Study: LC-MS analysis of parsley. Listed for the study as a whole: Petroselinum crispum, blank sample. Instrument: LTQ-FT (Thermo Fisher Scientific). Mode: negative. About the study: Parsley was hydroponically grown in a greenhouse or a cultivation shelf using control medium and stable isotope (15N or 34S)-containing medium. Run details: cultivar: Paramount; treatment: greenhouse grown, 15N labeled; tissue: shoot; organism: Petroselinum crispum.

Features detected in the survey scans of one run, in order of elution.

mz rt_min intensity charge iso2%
927.409 47.22 4.3e4 1 -
547.280 47.22 4.2e4 1 16
783.366 47.22 4.2e4 1 -
971.435 47.22 2.6e4 1 -
415.161 47.22 2.1e4 - -
489.104 47.25 6.0e4 1 -
533.094 47.25 5.8e4 1 -
417.214 47.25 5.7e4 1 -
835.361 47.25 5.7e4 1 -
855.388 47.25 5.1e4 1 -
877.408 47.25 2.8e4 1 -
1127.254 47.25 2.6e4 1 -
893.403 47.25 2.5e4 - -
1055.363 47.25 2.4e4 1 -
791.278 47.25 2.3e4 - -
885.398 47.25 2.2e4 1 -
627.230 47.25 1.9e4 1 -
801.413 47.28 4.2e4 1 -
837.377 47.28 3.6e4 1 -
983.436 47.28 2.0e4 1 -
907.383 47.28 1.9e4 1 -
526.214 47.28 1.9e4 - -
781.184 47.31 3.0e4 1 -
1129.363 47.31 2.4e4 1 -
641.209 47.31 1.9e4 - -
473.203 47.31 1.7e4 - -
1049.243 47.34 5.6e4 1 20
519.209 47.34 3.9e4 1 -
1066.315 47.34 2.2e4 - -
1183.245 47.34 2.2e4 1 -
1141.364 47.38 7.7e4 1 26
605.137 47.38 3.3e4 1 -
1123.352 47.38 2.9e4 1 24
650.054 47.38 2.9e4 - -
413.219 47.38 2.7e4 1 -
613.941 47.38 2.4e4 - -
765.395 47.38 2.0e4 - -
1107.358 47.42 7.5e4 1 19
1299.793 47.42 6.4e4 1 -
699.345 47.42 4.6e4 1 -
373.187 47.42 3.2e4 1 -
593.282 47.42 2.7e4 1 -
457.208 47.42 2.2e4 - -
552.544 47.42 2.1e4 - -
1125.274 47.42 2.1e4 1 -
475.125 47.42 1.9e4 - -
1213.291 47.46 8.3e4 1 28
1001.446 47.46 4.4e4 1 -
974.216 47.46 4.3e4 2 -
1299.229 47.46 3.7e4 1 -
581.624 47.46 3.4e4 - -
526.232 47.46 3.1e4 - -
975.189 47.46 2.7e4 1 -
480.474 47.46 2.4e4 - -
690.676 47.46 2.3e4 - -
736.722 47.46 2.0e4 - -
665.240 47.49 4.3e4 1 -
325.039 47.49 4.0e4 - -
650.046 47.49 2.9e4 - -
981.327 47.49 1.9e4 1 -
599.256 47.52 3.6e4 1 -
781.351 47.52 3.2e4 1 -
1004.465 47.52 2.3e4 1 -
679.355 47.52 1.9e4 - -
477.104 47.56 6.5e4 1 -
487.146 47.56 5.6e4 1 -
623.256 47.56 3.8e4 - -
1099.222 47.56 2.6e4 1 -
791.241 47.56 2.4e4 1 -
677.267 47.56 2.0e4 - -
591.266 47.59 6.5e4 1 -
245.082 47.59 2.2e4 - -
441.177 47.59 1.7e4 - -
487.183 47.59 1.7e4 - -
695.147 47.63 8.5e4 1 -
569.355 47.63 4.0e4 1 -
531.282 47.63 3.4e4 1 -
531.173 47.63 2.4e4 1 -
821.251 47.67 4.4e4 1 -
1041.310 47.67 3.2e4 1 -
575.272 47.67 2.8e4 1 -
995.305 47.67 2.2e4 1 -
905.342 47.70 7.5e4 1 15
581.643 47.70 2.0e4 - -
526.250 47.70 1.9e4 - -
650.067 47.70 1.7e4 - -
1003.462 47.73 5.0e4 - -
529.139 47.76 4.2e4 1 -
995.247 47.76 2.5e4 1 -
661.271 47.80 2.7e4 1 -
1019.341 47.80 2.4e4 1 -
551.272 47.80 1.9e4 - -
526.210 47.80 1.9e4 - -
415.161 47.83 9.2e4 1 -
549.183 47.83 3.0e4 1 -
903.257 47.83 2.4e4 1 -
845.252 47.83 2.1e4 1 -
1279.373 47.83 2.0e4 1 -
547.114 47.83 1.9e4 - -
853.372 47.87 5.0e4 1 -
479.214 47.87 3.3e4 1 -
979.310 47.87 3.2e4 1 -
829.314 47.87 3.2e4 1 -
671.256 47.87 3.0e4 1 -
369.156 47.87 2.5e4 - -
961.469 47.87 1.8e4 1 -
785.346 47.87 1.8e4 1 -
849.287 47.87 1.7e4 1 -
505.193 47.87 1.7e4 1 -
417.177 47.91 7.1e4 1 -
445.208 47.91 5.0e4 1 -
833.347 47.91 4.3e4 1 -
669.241 47.91 4.2e4 1 -
861.377 47.91 4.0e4 1 19
887.319 47.91 3.0e4 1 -
899.319 47.91 2.6e4 - -
680.274 47.91 1.8e4 - -
427.162 47.91 1.8e4 - -
523.183 47.94 9.1e4 1 -
679.152 47.94 6.5e4 1 -
883.382 47.94 5.8e4 1 -
559.168 47.94 5.0e4 1 -
373.187 47.94 3.8e4 1 -
635.162 47.94 3.4e4 1 -
681.371 47.97 6.8e4 1 -
721.126 47.97 6.7e4 1 -
519.209 47.97 5.9e4 1 -
1190.773 47.97 4.7e4 - -
1095.357 47.97 4.3e4 1 -
927.409 47.97 4.3e4 1 -
1329.299 47.97 2.9e4 1 30
1214.293 47.97 2.6e4 - -
1191.275 47.97 2.3e4 - -
931.217 47.97 2.2e4 1 -
1173.334 47.97 2.1e4 - -
865.697 47.97 2.0e4 - -
1243.303 47.97 1.8e4 - -
935.435 47.97 1.8e4 1 -
1063.296 48.01 4.4e4 1 -
545.131 48.01 4.4e4 - -
1123.353 48.01 4.2e4 1 -
606.141 48.01 3.5e4 - -
269.046 48.01 2.2e4 - -
687.251 48.01 1.8e4 - -
1301.801 48.05 1.0e5 1 -
1122.304 48.05 4.9e4 - -
581.614 48.05 4.2e4 - -
650.039 48.05 4.2e4 - -
581.606 48.05 3.2e4 - -
526.220 48.05 3.2e4 - -
1381.287 48.05 3.0e4 - -
690.666 48.05 3.0e4 - -
736.707 48.05 2.9e4 - -
1182.802 48.05 2.4e4 1 -
480.470 48.05 2.3e4 - -
480.462 48.05 2.3e4 - -
1115.349 48.05 2.0e4 - -
465.198 48.05 1.9e4 - -
443.193 48.05 1.7e4 - -
605.134 48.09 4.3e4 - -
1093.342 48.09 4.1e4 1 -
736.732 48.09 3.5e4 - -
690.685 48.09 3.3e4 - -
605.124 48.09 2.2e4 - -
129.831 48.09 1.7e4 - -
1300.734 48.13 3.0e4 - -
1381.329 48.13 2.9e4 - -
719.184 48.13 2.6e4 1 -
1105.077 48.13 2.5e4 - -
649.109 48.13 2.4e4 - -
649.102 48.13 2.0e4 - -
1004.620 48.15 1.7e4 - -
920.905 48.15 1.7e4 - -
526.250 48.19 5.6e4 - -
613.951 48.19 4.7e4 - -
690.693 48.19 4.0e4 - -
480.490 48.19 3.7e4 - -
736.744 48.19 3.6e4 - -
552.559 48.19 3.5e4 - -
442.051 48.19 2.5e4 - -
409.305 48.19 2.5e4 - -
1299.629 48.23 7.9e4 1 -
581.635 48.23 5.6e4 - -
526.244 48.23 5.0e4 - -
552.553 48.23 3.4e4 - -
502.327 48.23 1.8e4 - -
381.076 48.23 1.7e4 - -
526.261 48.23 1.7e4 - -
605.137 48.26 7.6e4 1 -
650.124 48.26 3.2e4 - -
269.046 48.26 3.0e4 - -
650.075 48.26 2.9e4 - -
613.960 48.26 2.4e4 - -
581.652 48.26 1.9e4 - -
652.150 48.30 5.9e4 - -
1255.304 48.30 5.8e4 1 -
613.928 48.30 3.7e4 - -
1302.207 48.30 1.9e4 - -
581.623 48.33 5.2e4 - -
526.233 48.33 4.9e4 - -
650.047 48.33 4.8e4 - -
613.940 48.33 4.1e4 - -
1381.307 48.33 3.4e4 - -
480.471 48.33 3.4e4 - -
1302.240 48.33 3.2e4 - -
1105.053 48.33 3.2e4 - -
690.674 48.33 3.2e4 - -
736.718 48.33 3.1e4 - -
552.542 48.33 2.9e4 - -
974.682 48.33 2.8e4 - -
442.040 48.33 2.4e4 - -
502.315 48.33 1.8e4 - -
381.069 48.33 1.7e4 - -
442.034 48.37 2.0e4 - -
581.636 48.41 5.6e4 - -
650.063 48.41 4.6e4 - -
850.069 48.41 2.5e4 - -
789.351 48.41 2.2e4 - -
356.489 48.41 1.7e4 - -
679.356 48.46 2.9e4 - -
473.167 48.46 2.0e4 - -
409.290 48.46 1.8e4 - -
581.616 48.50 3.8e4 - -
489.198 48.50 3.5e4 - -
690.665 48.50 2.7e4 - -
567.339 48.50 2.6e4 - -
1299.730 48.53 6.8e4 - -
608.160 48.53 4.2e4 - -
1093.342 48.53 3.6e4 1 -
635.332 48.53 3.3e4 1 -
502.308 48.53 1.7e4 - -
649.160 48.56 4.3e4 - -
613.907 48.56 3.7e4 - -
480.451 48.56 2.9e4 - -
974.179 48.56 2.5e4 - -
605.137 48.59 6.4e4 - -
785.345 48.59 4.9e4 1 -
526.207 48.59 4.4e4 - -
690.642 48.59 3.1e4 - -
736.682 48.59 3.0e4 - -
371.171 48.59 2.8e4 - -
552.516 48.59 2.8e4 - -
850.017 48.59 2.0e4 - -
649.109 48.59 2.0e4 - -
269.046 48.63 3.2e4 - -
783.164 48.63 2.1e4 - -
129.831 48.63 1.8e4 - -
777.225 48.67 4.0e4 1 -
1019.342 48.67 2.6e4 - -
523.183 48.67 2.5e4 1 -
713.135 48.67 2.1e4 - -
526.213 48.71 4.5e4 - -
1183.244 48.71 3.5e4 1 -
489.105 48.71 2.3e4 - -
491.214 48.75 7.9e4 1 -
695.350 48.75 7.4e4 1 -
526.239 48.75 4.3e4 - -
650.057 48.75 3.8e4 - -
929.425 48.75 3.7e4 - -
533.095 48.75 3.1e4 - -
1141.365 48.75 2.7e4 1 -
945.362 48.75 2.6e4 1 -
907.383 48.75 1.9e4 - -
719.183 48.78 9.4e4 1 -
1005.732 48.78 6.4e4 - -
1209.354 48.78 3.2e4 - -
1213.255 48.78 2.7e4 1 -
1171.376 48.78 2.7e4 1 -
675.194 48.78 2.2e4 - -
809.216 48.78 1.7e4 1 -
613.919 48.82 3.1e4 - -
1399.342 48.82 2.9e4 1 32
1006.233 48.82 2.3e4 - -
507.209 48.82 1.8e4 - -
552.536 48.86 1.7e4 - -
417.177 48.90 5.2e4 1 -
1141.270 48.90 3.6e4 1 30
690.672 48.90 3.1e4 - -
552.542 48.90 2.9e4 - -
409.295 48.90 2.2e4 - -
442.036 48.90 2.1e4 - -
356.482 48.90 1.9e4 - -
833.348 48.90 1.7e4 - -
334.875 48.90 1.7e4 - -
381.066 48.90 1.7e4 - -
415.161 48.93 6.2e4 - -
526.214 48.93 3.6e4 - -
581.616 48.93 2.8e4 - -
526.223 48.97 4.0e4 - -
1381.270 48.97 2.9e4 - -
871.361 48.97 2.9e4 - -
1305.468 48.97 1.9e4 1 -
679.133 49.00 7.0e4 - -
1135.353 49.00 6.6e4 1 24
489.199 49.00 3.8e4 - -
1124.356 49.00 2.1e4 1 25
1105.342 49.00 2.1e4 1 -
1127.383 49.00 1.8e4 - -
859.360 49.00 1.8e4 - -
1375.306 49.00 1.7e4 - -
679.357 49.04 5.8e4 1 -
581.600 49.04 3.9e4 - -
551.199 49.04 3.2e4 1 -
613.910 49.04 3.0e4 - -
443.193 49.04 2.8e4 - -
552.522 49.04 2.7e4 - -
493.229 49.04 2.1e4 - -
411.203 49.07 2.3e4 - -
505.193 49.07 2.3e4 - -
499.182 49.07 2.0e4 - -
1185.352 49.07 2.0e4 1 -
545.188 49.12 4.7e4 1 -
1179.342 49.12 2.5e4 1 -
693.334 49.12 2.3e4 - -
299.056 49.15 4.8e4 1 -
679.172 49.15 3.8e4 - -
581.584 49.15 3.7e4 - -
679.117 49.15 2.8e4 - -
480.437 49.15 2.5e4 - -
552.504 49.15 2.4e4 - -
633.183 49.15 1.9e4 1 44
442.006 49.15 1.8e4 - -
135.833 49.15 1.7e4 - -
480.445 49.22 1.8e4 - -
1020.737 49.25 6.5e4 1 -
581.573 49.25 3.3e4 - -
526.186 49.25 3.2e4 - -
649.990 49.25 3.0e4 - -
1243.266 49.25 2.1e4 1 -
849.979 49.25 1.7e4 - -
679.134 49.29 7.3e4 - -
1245.317 49.29 2.8e4 1 -
179.071 49.29 2.0e4 - -
1364.323 49.29 2.0e4 - -
565.157 49.33 7.2e4 1 -
493.229 49.33 5.6e4 1 -
1127.382 49.33 5.6e4 1 26
581.598 49.33 4.7e4 - -
526.211 49.33 4.5e4 - -
650.019 49.33 4.1e4 - -
1123.352 49.33 4.1e4 1 -
447.224 49.33 3.3e4 1 -
871.325 49.33 3.3e4 1 -
552.525 49.33 2.7e4 - -
442.018 49.33 2.2e4 - -
409.276 49.33 2.0e4 - -
789.305 49.33 1.7e4 - -
875.357 49.35 4.8e4 1 -
581.608 49.35 4.1e4 - -
526.218 49.35 4.1e4 - -
690.655 49.35 3.1e4 - -
1381.272 49.35 2.9e4 - -
480.459 49.35 2.8e4 - -
567.339 49.35 2.8e4 - -
1111.298 49.35 2.4e4 - -
949.466 49.35 2.3e4 1 -
993.290 49.35 2.3e4 1 -
442.023 49.35 2.1e4 - -
850.035 49.35 2.1e4 - -
1360.430 49.35 1.8e4 - -
1201.491 49.35 1.8e4 1 -
427.125 49.38 9.0e4 - -
680.274 49.38 9.0e4 - -
1125.368 49.38 5.0e4 1 -
873.341 49.38 5.0e4 1 -
445.208 49.38 3.2e4 - -
736.699 49.38 2.9e4 - -
843.293 49.38 2.7e4 1 -
1108.407 49.38 2.6e4 - -
1107.219 49.38 2.2e4 - -
442.028 49.38 1.9e4 - -
409.284 49.38 1.7e4 - -
581.613 49.42 4.6e4 - -
526.222 49.42 4.1e4 - -
650.034 49.42 3.7e4 - -
1331.422 49.42 3.7e4 1 -
613.922 49.42 3.3e4 - -
1332.311 49.42 3.0e4 - -
480.464 49.42 2.9e4 - -
690.662 49.42 2.8e4 - -
552.532 49.42 2.4e4 - -
1363.538 49.42 1.7e4 1 -
989.222 49.45 5.3e4 2 -
919.346 49.45 3.4e4 1 -
1329.804 49.45 3.4e4 1 -
526.226 49.45 2.9e4 - -
480.470 49.45 1.9e4 - -
1171.374 49.49 4.3e4 1 23
1199.478 49.49 2.1e4 1 -
947.450 49.49 2.1e4 1 -
736.708 49.49 2.0e4 - -
593.152 49.52 8.1e4 1 -
575.199 49.52 3.9e4 - -
565.324 49.52 3.8e4 1 -
531.209 49.52 2.1e4 - -
723.384 49.56 8.5e4 1 -
575.142 49.56 4.4e4 1 -
519.318 49.56 2.4e4 1 -
581.626 49.59 3.0e4 - -
526.235 49.59 2.7e4 - -
